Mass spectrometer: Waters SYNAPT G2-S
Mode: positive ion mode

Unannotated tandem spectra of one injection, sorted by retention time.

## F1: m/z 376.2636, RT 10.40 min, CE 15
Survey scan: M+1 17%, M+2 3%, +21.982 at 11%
57.064 6
88.060 5
123.003 4
126.050 3
195.023 9
197.016 7
209.122 12
209.127 10
218.126 4
253.050 9
254.928 4
260.157 5
275.172 5
276.177 4
290.308 6
292.204 14
293.183 12
302.184 8
302.194 10
303.186 6
348.429 4
376.264 100

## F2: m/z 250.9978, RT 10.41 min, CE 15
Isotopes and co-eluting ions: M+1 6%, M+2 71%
79.049 40
80.966 50
98.976 100
100.021 35
107.953 34
110.898 24
140.910 34
149.902 24
152.906 35
153.089 32
162.096 34
167.055 25
167.857 18
167.890 23
178.059 38
193.118 24
193.154 23
195.009 22
207.104 55
207.982 67
208.945 31
213.887 38

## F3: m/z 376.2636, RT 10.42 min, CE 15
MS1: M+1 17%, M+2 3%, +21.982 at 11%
91.047 2
125.065 3
145.018 3
179.028 4
208.140 3
209.126 9
218.126 4
228.116 3
240.228 2
259.167 6
274.188 4
275.177 4
276.115 3
276.177 3
292.201 7
292.206 4
293.186 6
298.313 4
302.186 16
303.192 2
352.413 5
376.264 100

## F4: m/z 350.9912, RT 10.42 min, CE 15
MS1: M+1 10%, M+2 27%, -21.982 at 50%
87.018 31
88.054 18
97.059 55
97.096 66
115.049 49
115.053 32
115.090 25
127.000 20
139.009 32
139.956 42
164.868 43
171.113 18
172.120 26
185.126 39
205.009 56
251.852 21
256.203 37
264.103 27
272.988 36
280.089 23
323.187 17
350.988 100

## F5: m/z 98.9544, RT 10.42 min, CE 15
67.808 100

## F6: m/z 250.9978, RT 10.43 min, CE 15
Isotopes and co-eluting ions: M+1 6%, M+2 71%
69.025 17
98.947 17
98.977 100
137.053 25
161.088 27
167.065 23
168.903 33
182.080 19
187.142 35
194.100 34
208.033 24
224.071 24
236.092 68

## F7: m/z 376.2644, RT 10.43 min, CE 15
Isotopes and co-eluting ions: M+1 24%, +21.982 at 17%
63.974 5
107.055 4
125.067 17
126.046 4
191.112 8
191.917 4
209.123 7
209.128 4
229.060 4
259.165 7
267.125 5
272.092 5
275.174 11
276.182 9
280.171 7
292.201 12
293.185 16
302.186 34
314.872 12
325.976 7
355.845 10
376.266 100

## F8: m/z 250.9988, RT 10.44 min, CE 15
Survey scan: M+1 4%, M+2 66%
62.955 26
89.999 17
92.898 23
98.979 82
109.091 43
111.017 23
120.037 21
132.900 58
133.906 54
135.112 23
137.048 38
147.111 27
153.065 20
167.078 27
168.904 100
179.930 21
211.070 20
233.180 15

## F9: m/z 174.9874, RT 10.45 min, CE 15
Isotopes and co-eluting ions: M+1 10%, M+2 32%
75.018 27
91.016 40
118.060 58
119.024 33
137.035 71
149.015 38
159.039 100
159.098 98
161.093 56

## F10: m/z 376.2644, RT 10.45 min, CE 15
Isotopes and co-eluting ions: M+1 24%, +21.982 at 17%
175.106 4
179.033 4
180.998 4
195.023 4
197.043 4
197.127 4
208.138 4
209.122 15
209.128 8
249.856 5
275.177 8
292.203 8
292.805 6
293.189 8
293.906 4
302.185 13
302.199 5
315.785 7
331.120 6
358.255 5
359.208 4
376.264 100

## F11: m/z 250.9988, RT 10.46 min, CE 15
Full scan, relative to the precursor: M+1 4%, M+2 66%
93.062 38
98.978 100
99.035 23
107.043 20
119.081 30
135.111 18
146.101 14
158.064 38
161.128 14
165.065 28
165.118 22
168.083 19
175.205 14
194.965 57
195.957 57
195.978 69
204.948 21
209.128 35
211.073 30
212.967 19
238.079 14

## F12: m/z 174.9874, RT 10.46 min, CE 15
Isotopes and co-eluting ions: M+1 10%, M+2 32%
106.065 93
132.046 35
133.087 100
137.037 48
150.020 52
159.075 76

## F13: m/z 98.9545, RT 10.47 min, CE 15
85.094 100

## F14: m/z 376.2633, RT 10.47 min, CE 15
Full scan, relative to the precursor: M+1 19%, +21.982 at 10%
125.064 9
126.051 6
138.978 6
180.031 9
191.113 10
192.096 9
196.026 8
200.025 13
209.126 12
240.076 7
254.077 9
260.146 7
274.196 11
275.178 22
279.098 13
292.202 10
293.184 43
293.207 7
301.162 9
302.191 23
348.273 7
376.262 100

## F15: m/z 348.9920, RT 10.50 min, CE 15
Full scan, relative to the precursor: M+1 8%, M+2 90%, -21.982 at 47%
58.887 33
87.057 37
88.053 25
91.013 24
115.084 30
115.089 100
116.079 82
143.042 27
143.087 35
157.063 46
161.991 42
172.116 54
183.032 68
184.011 25
190.082 25
208.930 36
240.798 50
260.232 31
284.093 43
302.173 27
309.093 25
334.235 39

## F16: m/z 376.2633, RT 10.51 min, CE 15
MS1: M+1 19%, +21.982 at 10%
132.975 100
137.003 54
137.999 37
157.045 36
162.998 24
176.099 39
179.030 81
180.035 70
193.160 78
197.046 68
217.902 41
221.083 78
252.841 37
256.823 68
295.825 88
295.837 36
335.013 27
335.186 73

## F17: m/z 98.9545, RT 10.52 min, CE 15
95.875 100

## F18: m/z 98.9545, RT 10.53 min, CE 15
54.272 100

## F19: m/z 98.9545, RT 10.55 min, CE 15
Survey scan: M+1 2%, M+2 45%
61.451 100

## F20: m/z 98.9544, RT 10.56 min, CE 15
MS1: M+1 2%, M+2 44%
59.253 65
62.265 62
85.352 58
96.715 100

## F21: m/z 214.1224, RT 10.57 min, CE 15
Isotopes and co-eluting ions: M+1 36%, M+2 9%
78.039 17
88.066 45
101.996 16
116.049 100
118.044 25
128.053 13
131.963 21
135.918 28
147.102 35
157.021 40
170.088 58
172.166 19
187.071 13
190.123 46

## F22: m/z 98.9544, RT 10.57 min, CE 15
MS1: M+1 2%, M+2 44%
98.096 100

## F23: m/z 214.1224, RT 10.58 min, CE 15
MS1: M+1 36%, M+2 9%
83.041 60
89.006 27
91.047 29
101.995 71
105.063 92
105.935 29
122.943 100
141.064 27
145.095 42
188.060 37
200.101 56

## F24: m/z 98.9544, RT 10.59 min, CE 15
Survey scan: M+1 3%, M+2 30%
62.705 100
64.136 56
64.320 27
75.996 29

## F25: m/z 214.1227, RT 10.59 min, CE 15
72.929 23
101.994 35
107.079 39
115.002 23
128.050 33
154.070 100
165.907 73
214.120 89

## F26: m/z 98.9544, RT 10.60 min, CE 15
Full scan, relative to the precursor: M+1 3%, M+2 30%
60.654 100

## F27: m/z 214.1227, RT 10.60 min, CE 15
101.995 47
103.990 51
107.065 35
117.039 79
117.065 35
130.900 33
135.921 100
156.122 35
173.093 63

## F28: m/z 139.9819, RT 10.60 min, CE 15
98.955 100

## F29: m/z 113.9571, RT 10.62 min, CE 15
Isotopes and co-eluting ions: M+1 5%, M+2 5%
69.148 100
79.869 48
98.899 89

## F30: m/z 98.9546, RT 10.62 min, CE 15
63.046 100

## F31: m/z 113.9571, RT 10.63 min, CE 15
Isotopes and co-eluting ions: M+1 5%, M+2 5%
59.198 100
60.844 55

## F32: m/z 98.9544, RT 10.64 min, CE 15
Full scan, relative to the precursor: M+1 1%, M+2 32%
56.770 100

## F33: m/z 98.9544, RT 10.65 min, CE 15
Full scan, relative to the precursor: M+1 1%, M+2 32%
63.374 100

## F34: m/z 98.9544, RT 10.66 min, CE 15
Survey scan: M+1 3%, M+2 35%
54.044 45
60.015 55
60.916 87
61.935 74
75.992 76
81.104 76
85.938 52
88.929 37
96.001 100

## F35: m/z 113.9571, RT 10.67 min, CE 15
90.033 100

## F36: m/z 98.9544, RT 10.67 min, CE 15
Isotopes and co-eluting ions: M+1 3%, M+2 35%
54.101 44
91.887 100

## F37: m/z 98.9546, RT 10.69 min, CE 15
94.041 100

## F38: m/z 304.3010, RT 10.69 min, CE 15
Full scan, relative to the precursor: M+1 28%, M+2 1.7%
91.049 51
93.967 8
117.062 15
125.162 11
141.107 8
144.053 17
145.060 23
156.885 33
160.860 11
161.093 12
176.892 10
178.057 20
185.974 8
205.099 13
212.233 90
225.856 11
261.163 15
262.096 10
264.041 14
264.797 9
286.269 7
304.302 100

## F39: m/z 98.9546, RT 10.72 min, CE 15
77.375 100

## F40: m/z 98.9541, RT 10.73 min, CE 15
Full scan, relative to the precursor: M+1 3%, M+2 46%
53.121 100

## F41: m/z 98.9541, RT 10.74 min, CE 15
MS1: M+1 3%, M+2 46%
94.564 100

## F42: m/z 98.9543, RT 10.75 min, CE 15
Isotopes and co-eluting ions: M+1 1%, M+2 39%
51.024 100
75.555 55
76.962 34
83.084 36

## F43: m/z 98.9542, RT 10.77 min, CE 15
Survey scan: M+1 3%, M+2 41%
50.082 100

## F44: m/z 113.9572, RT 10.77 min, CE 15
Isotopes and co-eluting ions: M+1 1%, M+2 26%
65.847 100
69.813 97

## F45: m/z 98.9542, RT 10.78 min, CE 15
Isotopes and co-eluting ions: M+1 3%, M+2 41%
54.972 64
78.887 100

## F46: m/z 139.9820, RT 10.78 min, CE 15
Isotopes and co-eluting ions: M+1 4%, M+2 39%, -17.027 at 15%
98.955 100

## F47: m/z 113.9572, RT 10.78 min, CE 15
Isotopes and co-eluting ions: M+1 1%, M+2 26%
91.047 100

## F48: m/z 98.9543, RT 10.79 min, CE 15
93.035 100

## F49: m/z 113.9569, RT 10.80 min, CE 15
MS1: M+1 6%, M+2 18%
83.418 100

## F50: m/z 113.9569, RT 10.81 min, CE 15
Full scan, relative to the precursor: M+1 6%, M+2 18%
77.032 100

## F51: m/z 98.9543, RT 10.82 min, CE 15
51.352 64
53.957 100
76.566 50
77.235 77

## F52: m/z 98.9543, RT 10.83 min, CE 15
95.146 100

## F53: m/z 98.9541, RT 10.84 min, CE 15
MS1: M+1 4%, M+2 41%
90.321 100
95.731 56

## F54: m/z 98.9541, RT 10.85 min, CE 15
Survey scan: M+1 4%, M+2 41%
52.780 52
90.543 100

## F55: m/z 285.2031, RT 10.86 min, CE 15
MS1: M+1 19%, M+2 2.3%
121.007 16
139.995 15
160.064 13
163.077 24
164.871 16
174.855 12
175.002 17
184.018 14
188.042 13
192.870 15
202.851 11
202.857 16
213.034 12
214.910 11
218.109 17
221.042 16
225.034 17
225.122 11
240.088 17
259.164 20
270.860 12
285.203 100

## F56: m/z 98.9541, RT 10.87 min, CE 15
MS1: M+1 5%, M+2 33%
57.519 55
59.609 64
75.861 48
76.285 48
77.726 100

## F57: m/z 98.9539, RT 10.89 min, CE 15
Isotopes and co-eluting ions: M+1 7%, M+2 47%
73.959 37
91.694 52
94.697 100

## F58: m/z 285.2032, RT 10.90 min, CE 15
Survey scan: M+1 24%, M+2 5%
70.090 16
97.094 24
121.026 10
141.047 27
171.115 13
174.856 25
175.061 15
182.075 10
185.111 20
188.221 28
196.878 18
213.032 38
226.025 11
227.199 29
228.173 11
241.069 55
242.281 13
243.877 14
253.067 27
267.081 16
276.215 22
285.204 100

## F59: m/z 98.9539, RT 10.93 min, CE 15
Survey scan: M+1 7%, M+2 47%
50.242 100

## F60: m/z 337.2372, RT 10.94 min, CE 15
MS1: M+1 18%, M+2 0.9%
97.092 6
98.953 4
131.043 15
136.983 4
139.886 9
147.077 12
156.975 8
173.093 5
184.202 5
186.915 4
187.890 10
196.082 7
200.832 8
220.144 10
220.182 5
229.111 8
247.806 10
251.103 20
256.811 4
263.153 5
307.098 7
337.239 100
